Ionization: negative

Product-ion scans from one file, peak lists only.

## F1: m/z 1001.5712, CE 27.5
71.0127/94 85.0284/98 89.0234/94 101.0235/64 171.1021/277 211.1338/110 229.1445/84 293.2128/402 309.2078/113 327.2181/1000 397.1358/192 415.1465/196 707.3506/111 725.3624/110

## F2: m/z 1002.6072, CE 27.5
78.9579/274 152.9952/378 171.0058/108 245.0434/496 253.2175/200 481.2580/1000 482.2613/80

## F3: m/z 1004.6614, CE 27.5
78.9580/43 277.2179/166 487.3438/1000 488.3471/115 502.2952/391 503.2982/37

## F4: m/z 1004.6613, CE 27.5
279.2333/331 455.3174/478 456.3211/50 485.3281/1000 486.3315/111 504.3106/429 505.3143/39

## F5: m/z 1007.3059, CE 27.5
227.0349/169 229.0506/72 255.0302/336 256.0360/40 257.0459/51 284.0331/488 285.0407/620 286.0444/35 593.1520/1000 594.1555/94

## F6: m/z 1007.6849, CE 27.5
485.3282/91 503.3386/1000 504.3421/112

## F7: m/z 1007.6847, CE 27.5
407.2961/32 485.3281/148 503.3384/1000 504.3420/102

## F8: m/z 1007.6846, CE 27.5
503.3385/1000 504.3421/120

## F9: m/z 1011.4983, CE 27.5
83.0127/167 96.9592/257 125.0236/714 137.0237/742 146.0366/255 164.0109/162 165.0188/441 167.0342/208 271.1339/286 313.1445/171 843.4523/225 993.4875/1000 994.4946/159 1011.4963/889

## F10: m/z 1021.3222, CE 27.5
151.0031/192 178.9982/76 243.0302/60 255.0301/53 271.0253/445 299.0203/286 300.0279/402 301.0357/1000 302.0393/55 447.0939/184 797.2675/121 841.2576/261 875.2626/56 1021.3213/407

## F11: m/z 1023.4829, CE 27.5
71.0127/379 85.0284/144 89.0234/216 99.0442/340 485.3286/143 503.3390/138 567.3337/212 621.3804/167 693.3656/250 729.3871/672 730.3910/103 829.4405/174 873.4300/106 1023.4833/1000

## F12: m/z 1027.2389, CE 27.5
151.0030/66 227.0350/135 229.0506/54 243.0303/49 255.0302/333 271.0253/287 284.0333/368 285.0409/490 300.0280/559 301.0355/295 433.0782/620 434.0816/37 593.1522/1000 594.1557/83

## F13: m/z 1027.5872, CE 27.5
71.0127/181 89.0234/151 101.0235/140 111.0805/81 113.0236/73 125.0235/65 197.1180/476 211.1339/62 277.2177/497 291.1974/173 309.2077/1000 310.2119/59 397.1360/563 415.1467/195

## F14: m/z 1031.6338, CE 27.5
83.0492/31 165.1281/75 195.1388/72 209.1182/944 210.1216/43 223.1339/50 227.1290/127 253.0932/205 275.2023/81 291.1974/123 293.2130/1000 294.2161/75 529.3035/40

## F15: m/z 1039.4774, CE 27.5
73.0284/34 83.0129/35 85.0284/148 88.9869/38 89.0233/189 95.0126/40 99.0442/640 101.0234/91 113.0235/111 709.3608/118 745.3823/150 845.4338/106 889.4241/157 1039.4791/1000

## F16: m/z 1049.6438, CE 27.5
96.9592/32 101.0233/31 253.0932/140 291.1971/223 309.2076/596 310.2108/38 485.3282/285 486.3315/33 503.3389/1000 504.3425/100 545.2977/888 546.3007/77

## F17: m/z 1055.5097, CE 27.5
85.0284/94 89.0234/161 99.0442/191 101.0235/63 113.0235/72 551.3408/50 569.3498/65 653.4071/98 725.3922/208 731.4030/182 813.4453/265 831.4568/47 905.4556/93 1055.5089/1000

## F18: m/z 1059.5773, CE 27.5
89.0233/65 101.0234/65 111.0806/73 113.0235/43 125.0239/43 197.1181/417 211.1336/69 291.1970/178 309.2076/1000 310.2101/52 397.1354/227 415.1463/151 689.3432/65 707.3516/110

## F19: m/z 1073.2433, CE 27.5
151.0029/112 178.9981/65 214.0270/47 243.0299/82 255.0301/161 271.0251/608 287.0201/138 300.0279/491 301.0352/192 316.0228/436 317.0294/99 463.0890/531 609.1470/1000 610.1504/105

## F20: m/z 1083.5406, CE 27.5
85.0284/146 89.0234/265 99.0442/213 101.0234/111 113.0235/131 131.0343/62 149.0449/66 681.4375/186 725.4276/64 753.4233/249 889.4974/309 890.5002/49 933.4865/91 1083.5402/1000

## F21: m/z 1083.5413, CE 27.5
85.0285/148 89.0234/238 95.0128/50 99.0442/169 101.0235/125 113.0236/114 149.0449/60 161.0450/49 681.4382/161 725.4297/53 753.4233/240 889.4978/325 933.4857/90 1083.5403/1000

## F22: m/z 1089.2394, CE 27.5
151.0030/69 178.9982/60 214.0269/47 242.0222/46 259.0251/45 270.0175/58 271.0252/313 287.0202/183 316.0228/856 317.0298/213 463.0889/1000 464.0923/56 625.1418/92

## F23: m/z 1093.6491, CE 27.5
78.9579/70 277.2176/978 278.2209/58 502.2949/1000 503.2984/79 576.3317/47

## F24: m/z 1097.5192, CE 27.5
85.0284/133 89.0233/219 95.0128/54 99.0442/460 101.0234/95 113.0235/104 695.4178/175 739.4066/53 767.4030/250 803.4236/165 813.4448/62 903.4761/117 947.4669/90 1097.5193/1000

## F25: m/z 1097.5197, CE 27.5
85.0284/127 89.0234/217 99.0442/241 101.0234/89 113.0235/103 551.3391/65 695.4177/142 739.4083/53 767.4026/249 813.4446/132 855.4564/69 903.4768/158 947.4673/86 1097.5195/1000

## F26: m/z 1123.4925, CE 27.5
78.9579/513 96.9686/41 152.9952/588 171.0059/155 227.0326/31 245.0434/660 253.2175/319 481.2579/1000 482.2611/52 1123.4918/249

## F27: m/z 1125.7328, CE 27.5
101.0234/32 255.2332/92 397.1357/312 415.1464/82 471.3485/1000 472.3521/103 653.3766/138

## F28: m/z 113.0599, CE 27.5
55.0176/49 57.0334/228 58.0285/103 68.9945/321 69.0333/109 71.0126/64 71.0238/236 72.0079/171 72.9919/60 84.0205/126 85.0284/792 86.0237/114 96.0081/165 113.0599/1000

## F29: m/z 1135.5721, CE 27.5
125.0237/378 137.0237/275 146.0366/149 165.0188/210 167.0345/108 255.2333/132 271.1345/203 313.1447/102 419.1870/120 967.5264/158 1073.5724/129 1117.5608/1000 1118.5640/201 1135.5714/866

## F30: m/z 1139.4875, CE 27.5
78.9579/589 96.9686/49 152.9952/623 171.0059/178 245.0434/765 253.2176/322 481.2582/1000 482.2615/73 1139.4866/309

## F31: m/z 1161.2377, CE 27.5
151.0030/349 178.9982/266 241.0508/146 375.0513/355 393.0623/218 403.0461/223 419.0414/140 421.0572/364 465.0470/661 565.0630/422 583.0736/324 611.1052/281 729.1317/1000 730.1353/124

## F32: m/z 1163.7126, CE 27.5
277.2178/81 397.1358/267 415.1465/75 487.3437/1000 488.3470/78 675.3609/76

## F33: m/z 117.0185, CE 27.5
73.0284/1000 99.0078/86 117.0185/174

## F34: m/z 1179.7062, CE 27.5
277.2175/41 397.1355/119 406.2880/61 415.1464/36 421.3128/48 423.3306/81 469.3327/1000 470.3362/100 501.3226/131 502.3262/164 503.3360/240 513.3227/32

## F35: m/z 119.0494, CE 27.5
50.0023/16 59.0127/27 65.0134/79 65.9974/42 68.0130/13 71.0126/17 77.0134/22 91.0289/22 92.0131/28 92.0244/27 93.0084/36 93.0336/20 104.0246/13 119.0493/1000

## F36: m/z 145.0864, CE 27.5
65.0132/31 77.0133/44 83.0491/37 91.0292/41 97.0648/39 99.0805/1000 100.0838/39 101.0598/46 118.0290/62 118.0402/182 119.0245/57 127.0755/35 145.0863/520

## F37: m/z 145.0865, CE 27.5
65.0133/40 99.0806/1000 100.0839/52 118.0402/153 119.0243/53 145.0864/541

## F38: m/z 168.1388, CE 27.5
58.0286/1000 125.0237/39 168.1387/99

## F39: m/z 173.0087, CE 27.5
59.0126/121 67.0178/72 71.0127/1000 72.9920/91 73.0284/80 83.0128/124 85.0284/98 93.0336/181 99.0078/308 111.0079/297 112.9871/678 124.9872/228 142.9980/708 173.0086/112

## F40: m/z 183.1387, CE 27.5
59.0126/11 67.0177/5 95.0130/5 111.0078/6 123.0080/5 124.0159/8 139.0758/8 139.1125/6 151.0034/7 156.0559/9 157.0513/11 164.9817/6 168.0060/15 183.1386/1000

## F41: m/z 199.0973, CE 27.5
59.0126/662 111.0807/249 139.0758/98 155.1072/35 157.0864/1000 158.0898/55

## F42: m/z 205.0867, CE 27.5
106.0414/611 138.0315/163 150.0316/48 161.0966/1000 162.1001/70 182.0217/55 205.0868/796

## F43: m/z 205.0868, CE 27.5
59.0126/65 106.0415/597 138.0316/185 150.0318/36 161.0966/1000 162.1002/74 182.0214/69 205.0868/738

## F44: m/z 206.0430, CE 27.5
59.0126/504 71.0127/224 72.9920/304 87.0077/306 99.0078/112 108.9366/191 112.9871/128 117.0185/1000 129.0187/130 130.9978/455 144.0060/127 145.0137/325 164.9267/226 206.0428/231

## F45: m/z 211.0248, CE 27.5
63.0229/34 65.0021/156 83.0127/76 107.0129/224 151.0030/1000 152.0065/45 178.9982/52 211.0247/187

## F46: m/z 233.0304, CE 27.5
57.0334/102 59.0126/1000 67.0178/48 68.9970/35 71.0127/331 73.0283/60 83.0129/72 85.0284/101 93.0337/94 99.0078/128 111.0077/153 129.0187/248 173.0087/50 173.0450/182

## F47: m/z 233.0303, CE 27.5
57.0334/71 59.0126/1000 67.0177/48 71.0127/363 73.0284/35 83.0126/61 85.0285/59 93.0335/141 99.0076/83 111.0079/134 129.0186/146 173.0449/130

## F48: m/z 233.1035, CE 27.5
59.0126/165 74.9896/58 93.0002/31 93.0336/31 134.9932/64 149.0089/630 150.0085/41 161.0634/39 173.0450/36 217.0721/835 218.0734/88 233.1035/1000

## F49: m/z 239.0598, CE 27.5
59.0126/134 74.9896/88 91.0210/104 93.0003/46 149.0089/42 179.0556/98 223.0283/1000 224.0288/102

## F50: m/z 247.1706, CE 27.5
231.1394/5 247.1706/1000

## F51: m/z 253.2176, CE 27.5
59.0126/925 127.0193/93 136.1190/88 160.0156/96 161.0117/104 189.2344/81 193.0719/203 253.2175/1000

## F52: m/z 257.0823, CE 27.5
65.0385/74 93.0336/42 107.0493/108 109.0286/80 151.0395/1000 152.0429/38 257.0822/183

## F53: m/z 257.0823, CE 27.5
65.0385/68 93.0336/36 107.0493/109 109.0285/79 151.0395/1000 152.0428/44 257.0823/165

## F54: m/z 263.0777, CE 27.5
59.0126/1000

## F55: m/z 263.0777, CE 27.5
59.0126/1000

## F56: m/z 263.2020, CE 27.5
59.0126/42 71.0127/8 83.0492/5 219.2127/7 261.1861/7 263.2019/1000

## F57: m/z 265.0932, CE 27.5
59.0126/1000 70.0098/132 71.0127/674 72.9920/80 85.0285/514 89.0234/466 101.0234/267 113.0235/273 119.0342/223 129.0190/43 161.0442/48 163.0395/47 179.0561/52 265.0922/64

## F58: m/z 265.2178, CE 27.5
59.0126/18 96.9591/24 265.2177/1000

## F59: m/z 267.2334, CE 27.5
69.2730/34 69.2773/32 217.1523/6 267.2334/1000

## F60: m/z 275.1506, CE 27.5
59.0126/264 71.0127/383 97.0284/133 109.0649/587 133.0287/123 134.0366/1000 142.0267/82 161.0239/181 162.0317/709 163.1124/375 181.1228/159 207.1026/718 225.1129/183 231.1023/135

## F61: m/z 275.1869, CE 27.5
72.9920/162 73.0283/69 75.0076/794 275.1868/1000

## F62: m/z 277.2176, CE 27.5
59.0127/18 69.5794/19 277.2177/1000

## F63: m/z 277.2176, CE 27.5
59.0125/8 233.2271/5 277.2177/1000

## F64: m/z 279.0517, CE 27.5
71.0127/203 115.0028/112 119.0494/599 133.0134/83 163.0395/1000 164.0427/33

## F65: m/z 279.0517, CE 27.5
59.0126/38 71.0126/202 72.9920/46 115.0028/425 119.0494/387 133.0135/1000 147.0443/50 163.0395/318

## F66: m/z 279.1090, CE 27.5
59.0126/325 71.0127/189 71.0491/52 72.9921/18 83.0128/19 85.0284/52 89.0234/220 99.0441/102 101.0234/129 113.0235/79 117.0548/328 119.0342/97 122.8932/24 279.1089/1000

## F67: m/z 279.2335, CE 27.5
50.9295/5 52.0246/5 59.0126/10 279.2335/1000

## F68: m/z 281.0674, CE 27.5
59.0127/68 73.0284/60 75.0076/118 87.0076/99 117.0185/116 119.0494/836 120.0526/34 135.0292/302 163.0396/1000 164.0432/42

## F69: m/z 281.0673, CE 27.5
59.0127/62 73.0284/62 87.0077/100 117.0185/172 119.0494/496 135.0291/76 163.0395/1000 164.0430/39

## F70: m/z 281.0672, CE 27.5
73.0283/55 75.0076/78 87.0077/85 117.0185/135 119.0494/625 135.0292/275 163.0395/1000 164.0427/47

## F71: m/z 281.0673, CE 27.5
59.0126/46 75.0076/280 89.0233/53 119.0494/391 135.0292/1000 163.0395/418

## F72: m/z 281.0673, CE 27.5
75.0076/237 89.0234/36 119.0494/252 135.0292/1000 163.0396/467

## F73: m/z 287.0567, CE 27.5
93.0335/64 109.0286/33 117.0338/48 119.0494/1000 121.0287/69 137.0235/31 145.0287/90 147.0445/54 163.0395/41 177.0552/152 199.0760/82 243.0664/199 287.0568/116

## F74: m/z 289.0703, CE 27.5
59.0126/420 71.0127/556 71.0356/619 72.9919/855 83.0127/295 85.0284/285 87.0078/870 99.0076/556 111.0080/325 113.0234/293 115.0030/326 127.0029/302 186.9736/317 289.0722/1000

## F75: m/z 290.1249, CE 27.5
59.0126/49 61.9871/1000 85.0283/155 96.9591/60

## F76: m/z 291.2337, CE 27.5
59.0126/10 71.0128/9 87.0076/8 159.1586/9 291.2334/1000

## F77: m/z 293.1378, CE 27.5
59.0126/147 183.1387/82 211.1337/1000 212.1370/52 233.1159/165 293.1381/77

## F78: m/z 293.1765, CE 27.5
71.0127/84 177.0917/45 192.1152/69 205.1232/67 220.1468/491 221.1546/1000 222.1580/48 236.1055/714 237.1095/37 293.1767/114

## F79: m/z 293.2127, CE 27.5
57.0332/33 59.0125/23 113.0963/141 121.1014/96 125.0963/11 139.1115/13 171.1021/203 172.1059/11 179.1073/15 185.1183/14 231.2111/12 275.2020/291 276.2051/16 293.2128/1000

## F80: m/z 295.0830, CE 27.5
59.0126/76 72.9920/104 75.0076/80 119.0493/50 133.0289/221 133.0498/1000 135.0444/69 149.0448/100 161.0238/195 163.0395/72 179.0347/59

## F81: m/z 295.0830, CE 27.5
59.0126/96 71.0127/57 101.0235/55 119.0494/939 120.0530/36 131.0342/498 133.0288/35 149.0450/268 163.0395/1000 164.0429/34

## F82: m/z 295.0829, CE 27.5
57.0333/33 59.0126/289 71.0126/42 85.0284/43 119.0494/857 120.0526/31 131.0342/458 145.0291/49 149.0449/1000 163.0395/1000 164.0427/41

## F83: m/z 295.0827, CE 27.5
59.0126/242 71.0126/37 73.0282/83 101.0235/86 119.0494/940 120.0523/37 131.0342/455 145.0288/40 149.0449/921 163.0395/1000 164.0432/48

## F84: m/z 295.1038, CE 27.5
59.0126/460 71.0127/252 72.9919/16 83.0129/14 85.0285/52 89.0234/333 101.0234/170 113.0235/108 119.0341/162 143.0343/15 179.0557/23 295.1039/1000

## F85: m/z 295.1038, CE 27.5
59.0126/460 71.0127/252 72.9919/16 83.0129/14 85.0285/52 89.0234/333 101.0234/170 113.0235/108 119.0341/162 143.0343/15 179.0557/23 295.1039/1000

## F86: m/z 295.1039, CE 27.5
58.0047/23 59.0126/509 70.0569/20 71.0127/300 72.9918/31 85.0284/64 89.0233/379 95.0127/26 101.0235/202 113.0235/127 119.0342/181 161.0448/23 179.0555/27 295.1039/1000

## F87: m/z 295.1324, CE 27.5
59.0127/1000 71.0129/81 89.0235/62 93.0836/48 133.0288/205 160.9253/43 177.0191/81 179.0336/60 209.1180/708 227.1289/415

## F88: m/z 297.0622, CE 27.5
59.0126/58 72.9920/36 75.0076/335 89.0234/56 135.0292/1000 161.0239/39 179.0346/63

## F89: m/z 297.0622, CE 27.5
59.0126/70 72.9919/40 75.0076/402 89.0234/70 135.0292/1000 161.0243/36 179.0345/34

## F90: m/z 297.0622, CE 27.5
59.0126/66 72.9920/33 75.0076/253 89.0233/48 135.0292/1000 135.0441/152 161.0238/37 179.0346/219 297.0623/40

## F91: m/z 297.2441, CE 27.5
59.0126/73 71.0127/14 89.0232/15 101.0234/17 135.0295/18 141.1277/14 145.0286/9 155.1072/139 161.0450/7 183.0117/23 237.0974/9 279.2334/134 295.2280/9 297.2439/1000
